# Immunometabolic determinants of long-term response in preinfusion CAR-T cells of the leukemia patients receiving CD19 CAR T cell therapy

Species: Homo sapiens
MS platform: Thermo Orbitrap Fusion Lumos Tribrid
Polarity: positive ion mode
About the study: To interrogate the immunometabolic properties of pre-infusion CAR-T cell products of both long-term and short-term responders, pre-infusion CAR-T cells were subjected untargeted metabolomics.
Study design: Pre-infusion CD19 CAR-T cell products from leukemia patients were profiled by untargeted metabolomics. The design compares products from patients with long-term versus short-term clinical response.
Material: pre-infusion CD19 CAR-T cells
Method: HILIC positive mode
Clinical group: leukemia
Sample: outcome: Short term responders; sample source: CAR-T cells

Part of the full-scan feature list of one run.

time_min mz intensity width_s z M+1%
4.39 720.5523 2.5e5 8 1 38
4.39 722.5102 1.6e5 14 - -
4.39 726.5399 1.1e5 7 - -
4.39 728.5216 1.1e5 13 - -
4.39 794.5671 9.7e4 7 - -
4.40 83.0603 7.6e5 3 - -
4.40 178.2835 4.8e5 3 - -
4.40 790.5378 1.7e5 6 - -
4.43 131.1623 5.0e5 28 - -
4.43 215.2563 1.2e5 15 - -
4.44 256.2999 5.0e5 13 - -
4.44 766.5371 3.7e5 7 1 48
4.44 180.9817 1.5e5 21 - -
4.44 186.2314 1.5e5 9 - -
4.44 792.5526 1.3e5 8 - -
4.44 693.5619 1.1e5 11 - -
4.44 774.5627 1.0e5 7 - -
4.45 768.5521 3.3e5 8 1 47
4.45 692.5218 2.5e5 5 1 41
4.45 764.5219 2.0e5 5 1 40
4.45 186.2124 1.2e5 4 - -
4.46 253.1444 1.9e5 10 - -
4.46 741.5256 1.1e5 6 - -
4.46 300.2019 9.8e4 23 - -
4.47 664.5279 2.0e5 5 1 27
4.47 208.0208 1.0e5 23 - -
4.48 146.1176 8.5e5 13 1 9
4.48 83.0603 7.3e5 9 - -
4.48 214.2529 5.5e5 15 - -
4.48 141.9833 3.2e5 106 - -
4.48 202.2275 2.0e5 16 - -
4.48 201.9758 1.9e5 61 - -
4.48 87.0440 1.6e5 18 - -
4.48 156.9906 1.0e5 40 - -
4.48 257.3033 9.8e4 11 - -
4.48 139.9878 8.7e5 13 - -
4.48 114.0661 5.0e5 21 - -
4.48 154.9773 4.7e5 85 - -
4.48 178.9863 4.2e5 19 - -
4.48 740.5218 2.4e5 6 - -
4.48 202.2053 2.1e5 19 - -
4.48 748.5480 1.4e5 4 1 39
4.50 744.5529 5.7e5 5 1 40
4.50 742.5374 4.9e5 5 1 60
4.50 603.5343 1.0e5 5 - -
4.51 403.4259 5.9e5 4 1 26
4.51 142.1590 5.8e5 17 - -
4.51 622.4805 4.2e5 3 1 44
4.51 716.5217 3.4e5 5 1 44
4.51 200.2009 3.3e5 20 - -
4.51 196.0039 3.2e5 81 - -
4.51 184.2061 1.6e5 13 - -
4.51 650.4756 1.4e5 3 - -
4.51 388.2540 1.1e5 27 - -
4.52 178.2852 3.4e5 2 - -
4.52 274.2741 1.9e5 11 - -
4.53 200.2373 2.9e5 15 1 18
4.55 268.1040 5.7e5 23 - -
4.55 690.5063 1.2e5 5 1 59
4.56 776.5790 2.3e5 4 1 46
4.56 230.2479 1.2e5 16 - -
4.56 202.0004 1.1e5 11 - -
4.58 750.5630 1.3e5 4 1 40
4.58 690.4697 1.2e5 3 - -
4.59 678.4699 2.6e5 3 1 47
4.59 224.1758 1.5e5 20 - -
4.60 676.4546 1.7e5 3 - -
4.60 157.1699 1.3e5 14 - -
4.60 156.1495 1.1e5 12 - -
4.61 277.1911 3.2e5 12 1 19
4.61 239.1289 1.6e5 5 - -
4.61 153.1386 1.1e5 17 - -
4.62 131.1628 7.9e5 3 - -
4.62 218.2114 4.5e5 23 - -
4.62 664.4557 1.6e5 5 - -
4.64 83.0603 7.0e5 13 - -
4.64 115.0865 4.9e5 5 - -
4.64 636.4235 3.5e5 3 1 42
4.64 137.0395 1.0e5 11 - -
4.64 138.0490 9.0e5 10 - -
4.64 138.0427 2.6e5 11 - -
4.64 114.1025 2.4e5 115 - -
4.64 124.0869 1.4e5 2 - -
4.64 246.9874 1.1e5 11 - -
4.67 306.0053 3.1e5 11 - -
4.67 622.4073 2.0e5 4 1 31
4.67 620.3922 1.1e5 3 1 51
4.68 159.0277 4.7e5 11 - -
4.68 428.3734 1.4e5 4 - -
4.68 261.0030 1.2e5 10 - -
4.68 608.3916 1.0e5 5 - -
4.69 426.3582 1.3e5 4 - -
4.70 706.5901 2.0e5 6 1 29
4.71 195.0989 4.6e5 10 - -
4.71 594.3766 3.4e5 4 1 31
4.71 131.1178 6.5e5 19 - -
4.71 115.0865 5.0e5 5 - -
4.71 147.1128 4.7e5 27 - -
4.71 98.0712 3.0e5 2 - -
4.71 677.5549 1.9e5 6 1 43
4.71 729.5899 1.5e5 4 1 48
4.72 400.3423 5.0e5 3 1 27
4.72 137.0521 1.4e5 6 - -
4.73 701.5589 1.2e6 4 1 47
4.73 184.0734 4.6e5 4 - -
4.73 580.3608 3.0e5 4 1 34
4.73 725.5565 2.0e5 4 1 42
4.73 638.4392 1.1e5 3 - -
4.73 78.1760 1.1e5 3 - -
4.74 689.5588 3.4e5 4 1 41
4.74 78.1746 2.1e5 3 - -
4.74 301.2853 1.2e5 5 - -
4.76 189.1234 1.5e5 46 - -
4.77 101.0709 4.5e5 4 - -
4.77 508.3760 2.2e5 5 - -
4.78 175.0012 1.5e5 36 - -
4.79 75.0997 4.6e5 3 - -
4.79 115.0865 5.3e5 6 - -
4.80 122.0964 7.7e5 12 - -
4.80 438.2980 4.8e5 6 1 26
4.80 480.3448 3.1e5 4 1 26
4.80 544.3395 1.5e5 8 - -
4.80 223.9264 1.2e5 46 - -
4.81 142.1339 6.2e5 4 - -
4.81 178.2832 2.0e5 3 - -
4.81 494.3608 1.6e5 4 - -
4.81 502.2927 1.4e5 6 1 44
4.82 367.0941 1.8e5 16 - -
4.83 101.0709 4.8e5 15 - -
4.83 422.1956 3.2e5 23 - -
4.83 196.1808 1.9e5 12 - -
4.83 179.0353 1.6e5 23 - -
4.84 131.1178 6.9e5 7 - -
4.84 87.0916 4.1e5 2 - -
4.84 392.2464 3.7e5 41 - -
4.84 115.1229 3.6e5 12 - -
4.84 216.0278 2.3e5 28 - -
4.84 88.1120 1.8e5 5 - -
4.85 111.0916 5.3e5 3 - -
4.85 480.3085 2.5e5 16 1 37
4.85 550.3868 1.5e5 2 - -
4.85 233.0545 1.0e5 7 - -
4.87 546.3544 1.3e5 8 - -
4.87 466.3292 6.0e5 3 1 19
4.88 302.1753 1.1e5 5 - -
4.89 124.0868 9.6e5 2 - -
4.89 139.9878 7.3e5 21 - -
4.89 98.0712 3.5e5 2 - -
4.89 520.3395 3.2e5 3 1 34
4.89 510.3918 2.2e5 3 - -
4.89 510.3555 1.6e5 4 - -
4.89 464.3137 1.4e5 3 - -
4.89 732.5539 1.0e5 4 - -
4.90 178.1227 1.9e5 22 - -
4.90 518.3218 1.4e5 2 1 34
4.90 178.2862 1.1e5 3 - -
4.91 438.2980 5.2e5 3 1 19
4.91 666.4342 2.6e5 10 - -
4.91 152.0473 2.3e5 31 - -
4.91 395.1956 2.1e5 18 - -
4.91 146.1652 1.4e5 23 - -
4.91 502.2925 1.2e5 3 - -
4.91 649.5188 1.1e5 4 - -
4.91 218.0232 1.1e5 19 - -
4.92 651.5345 2.1e5 4 1 48
4.92 178.2827 2.0e5 3 - -
4.92 494.3243 2.0e5 4 - -
4.92 653.5496 1.6e5 4 1 55
4.92 623.5033 1.4e5 4 - -
4.92 339.2895 1.1e5 5 - -
4.93 111.0916 6.4e5 4 - -
4.93 482.3606 4.4e5 3 1 42
4.93 87.0916 4.2e5 9 - -
4.93 247.1078 2.1e5 5 - -
4.94 599.5035 2.7e5 8 1 57
4.94 788.5430 1.9e5 8 1 50
4.94 603.5345 3.9e5 8 1 39
4.94 601.5189 2.5e5 8 1 47
4.94 182.1653 2.1e5 8 - -
4.94 468.3084 1.5e5 23 - -
4.94 401.2073 1.2e5 4 - -
4.95 111.0916 5.9e5 2 1 8
4.96 157.1335 1.5e5 20 - -
4.96 790.5569 1.0e5 11 1 49
4.97 482.3242 5.9e5 4 1 25
4.97 575.5032 1.4e5 7 1 37
4.97 762.5269 1.1e5 8 1 36
4.98 146.1540 3.2e5 21 1 10
4.99 111.0916 5.8e5 10 1 8
4.99 101.1073 4.2e5 18 - -
4.99 210.1601 1.8e5 11 - -
4.99 236.1759 1.1e5 11 - -
5.01 122.0964 7.8e5 4 - -
5.01 83.0603 6.8e5 6 - -
5.01 124.0869 3.5e5 3 - -
5.02 454.2928 2.9e5 3 1 26
5.02 666.4337 3.6e5 4 1 40
5.04 128.1181 2.9e5 2 - -
5.04 175.9852 1.7e5 21 - -
5.04 200.0046 1.7e5 25 - -
5.04 262.1915 1.4e5 16 - -
5.04 267.2068 1.4e5 16 - -
5.05 324.1837 2.0e5 27 - -
5.05 196.1445 1.8e5 10 - -
5.05 202.0004 1.3e5 18 - -
5.06 83.0603 6.3e5 4 - -
5.06 99.0916 2.4e5 5 - -
5.06 184.0027 2.2e5 23 - -
5.06 386.1243 1.2e5 11 - -
5.07 128.1182 6.8e5 4 - -
5.07 201.9757 1.6e5 21 - -
5.07 182.0812 1.5e5 14 - -
5.07 288.0876 1.2e5 8 - -
5.09 144.1132 8.1e5 4 - -
5.09 177.1387 1.3e5 23 - -
5.10 228.0198 1.0e6 11 - -
5.10 200.9967 9.6e5 25 - -
5.10 122.0812 5.2e5 10 - -
5.10 157.9746 4.9e5 24 - -
5.10 125.1073 4.9e5 14 - -
5.10 87.0916 4.5e5 4 - -
5.10 152.0706 4.3e5 20 1 12
5.10 359.1245 3.9e5 8 - -
5.10 200.0231 2.8e5 18 - -
5.10 165.0509 2.3e5 29 - -
5.10 186.9932 2.0e5 9 - -
5.10 159.9700 1.8e5 22 - -
5.10 310.1682 1.6e5 19 - -
5.10 205.0037 1.3e5 9 - -
5.10 137.1073 1.3e5 11 - -
5.10 373.9629 1.2e5 8 - -
5.10 116.1069 1.2e5 10 - -
5.10 113.0457 1.1e5 15 - -
5.10 396.9789 1.1e5 10 - -
5.10 186.1602 1.0e5 3 - -
5.10 330.0982 1.0e5 10 - -
5.10 131.1178 9.1e5 11 - -
5.10 139.9878 7.0e5 10 - -
5.10 158.0124 5.0e5 24 - -
5.10 247.0939 5.0e5 10 1 16
5.10 120.0808 2.5e5 10 - -
5.10 187.0629 1.5e5 4 - -
5.10 202.9941 1.5e5 21 - -
5.10 245.1861 1.4e5 7 - -
5.10 372.9788 1.4e5 9 - -
5.10 278.1054 1.3e5 8 - -
5.10 204.0196 1.3e5 7 - -
5.10 174.9568 1.2e5 9 - -
5.10 352.2149 1.2e5 30 - -
5.10 262.0856 1.1e5 12 - -
5.10 229.0200 9.9e4 11 - -
5.10 137.0589 9.9e4 16 - -
5.11 71.0603 6.5e5 3 - -
5.11 130.0651 2.2e5 5 - -
5.11 338.1453 1.4e5 11 - -
5.11 154.0863 1.3e5 12 - -
5.11 211.0119 1.0e5 11 - -
5.12 122.0964 7.8e5 10 - -
5.12 106.0862 2.3e5 11 - -
5.12 132.1018 2.2e5 91 - -
5.12 100.0869 1.8e5 21 - -
5.12 166.0862 1.3e5 14 - -
5.12 169.0971 1.0e5 20 - -
5.13 143.1179 2.8e5 15 - -
5.13 121.0760 1.3e5 5 - -
5.14 247.1078 5.6e5 5 1 15
5.14 241.2037 1.4e5 4 - -
5.14 165.1386 1.2e5 5 - -
5.14 73.0760 1.1e5 9 - -
5.14 201.1023 1.0e5 5 - -
5.14 188.0708 1.0e5 5 - -
5.15 337.1427 8.6e5 17 - -
5.15 129.1022 8.4e5 12 1 7
5.15 87.0916 5.9e5 4 - -
5.15 156.9840 2.6e5 5 - -
5.15 182.1653 2.2e5 4 - -
5.15 408.1798 2.2e5 13 1 24
5.15 435.1795 1.9e5 28 - -
5.15 261.0780 1.6e5 12 - -
5.15 432.1798 1.1e5 9 - -
5.15 89.0345 1.0e5 9 - -
5.15 186.9526 1.0e5 5 - -
5.15 164.9706 9.7e4 5 - -
5.16 197.1285 1.5e5 11 - -
5.17 131.1178 7.9e5 3 - -
5.18 83.0603 6.7e5 20 - -
5.18 75.0997 8.3e5 4 - -
5.22 131.1178 8.1e5 10 - -
5.22 122.0964 7.9e5 10 - -
5.22 236.1758 1.2e5 8 - -
5.23 118.0862 1.2e6 3 - -
5.24 74.0985 2.5e5 11 - -
5.24 187.1078 1.6e5 46 - -
5.25 104.1069 4.5e5 4 - -
5.27 170.1287 2.7e5 6 - -
5.29 196.1445 1.2e5 8 - -
5.30 156.1132 2.9e5 6 - -
5.30 88.0756 2.3e5 19 - -
5.34 97.0759 4.4e5 4 - -
5.34 102.0913 1.1e5 6 - -
5.35 87.0916 4.6e5 4 - -
5.35 178.2830 1.6e5 2 - -
5.35 73.0760 9.8e4 6 - -
5.36 95.0603 2.9e5 7 - -
5.36 526.3138 9.7e4 6 1 30
5.37 90.0913 2.6e5 32 - -
5.39 361.2739 1.2e5 5 1 25
5.40 178.2855 1.5e5 2 - -
5.41 122.0964 8.1e5 13 - -
5.41 129.1022 5.0e5 12 - -
5.42 87.0916 3.9e5 3 - -
5.43 131.1178 7.6e5 8 - -
5.43 327.1413 1.3e5 5 - -
5.43 153.0904 1.2e5 5 - -
5.44 97.0759 2.7e5 3 - -
5.44 117.1134 2.3e5 5 - -
5.44 81.0446 2.7e5 5 - -
5.44 341.3051 1.3e5 6 - -
5.45 269.0881 1.0e6 9 1 10
5.47 105.1102 3.9e5 3 - -
5.47 583.3241 1.6e5 5 1 37
5.47 448.0509 1.4e5 14 - -
5.47 337.0516 9.8e4 11 - -
5.48 179.0406 8.0e5 13 - -
5.48 90.0913 2.5e5 3 - -
5.49 177.0435 8.2e5 14 - -
5.50 338.0504 8.2e5 14 - -
5.50 285.0471 7.3e5 15 - -
5.50 340.0473 7.1e5 11 - -
5.50 269.9764 5.3e5 6 - -
5.50 347.9537 5.3e5 6 1 22
5.50 283.0500 5.0e5 11 - -
5.50 552.0601 5.0e5 10 - -
5.50 287.0441 4.7e5 14 - -
5.50 336.0533 3.7e5 11 - -
5.50 554.0568 3.6e5 7 - -
5.50 707.0754 3.2e5 13 - -
5.50 425.9313 3.0e5 5 1 23
5.50 446.0538 2.9e5 13 - -
5.50 342.0444 2.9e5 11 - -
5.50 499.0569 2.6e5 12 - -
5.50 181.0377 2.4e5 14 - -
5.50 721.0547 2.0e5 13 - -
5.50 497.0598 2.0e5 13 - -
5.50 550.0629 2.0e5 14 - -
5.50 393.0506 2.0e5 10 - -
5.50 391.0536 2.0e5 9 - -
5.50 607.0601 1.8e5 13 1 40
5.50 289.0412 1.7e5 14 - -
5.50 503.9083 1.6e5 6 1 33
5.50 605.0632 1.6e5 14 - -
5.50 257.9553 1.5e5 5 - -
5.50 197.9885 1.4e5 6 - -
5.50 258.9757 1.2e5 5 - -
5.50 364.5518 1.2e5 6 - -
5.50 660.0637 1.1e5 14 - -
5.50 658.0663 1.1e5 11 - -
5.50 581.8854 1.0e5 10 - -
5.51 131.1178 6.7e5 9 - -
5.51 553.0587 3.9e5 12 - -
5.51 551.0617 3.2e5 11 - -
5.51 555.0556 2.2e5 11 1 56
5.51 339.0487 2.1e5 12 - -
5.51 444.0568 2.0e5 11 - -
5.51 501.0538 1.5e5 15 - -
5.52 114.1025 1.5e5 8 - -
5.52 366.5489 1.3e5 9 - -
5.52 445.0550 1.2e5 9 - -
5.53 178.2837 3.4e5 3 - -
5.53 89.0345 1.3e5 9 - -
5.54 101.0709 6.9e5 6 - -
5.54 98.0712 2.9e5 3 - -
5.55 365.5504 1.7e5 4 - -
5.55 662.0606 1.2e5 2 - -
5.55 341.0456 1.2e5 11 - -
5.55 442.0596 1.0e5 10 - -
5.55 120.1019 9.8e4 14 - -
5.56 121.0841 3.6e5 8 1 9
5.56 81.0446 2.5e5 6 - -
5.56 170.1287 1.7e5 6 - -
5.56 209.1134 1.2e5 7 - -
5.57 207.1128 2.1e5 7 - -
5.58 122.0964 7.5e5 11 - -
5.58 716.0618 2.2e5 15 - -
5.58 246.1700 1.3e5 7 - -
5.58 162.1106 1.0e5 6 - -
5.59 134.1174 9.8e4 7 - -
5.60 178.2827 2.3e5 2 - -
5.60 684.2026 1.1e5 25 - -
5.61 88.0756 2.9e5 3 - -
5.62 347.9537 3.3e5 2 - -
5.62 269.9764 3.2e5 2 - -
5.62 583.3241 1.6e5 4 1 25
5.62 257.9553 1.2e5 3 - -
5.62 341.3050 9.9e4 4 - -
5.63 156.1131 3.2e5 9 - -
5.64 170.1287 2.0e5 6 - -
5.65 127.0866 4.2e5 38 - -
5.65 120.0807 2.0e5 10 - -
5.66 152.0567 8.1e5 6 1 5
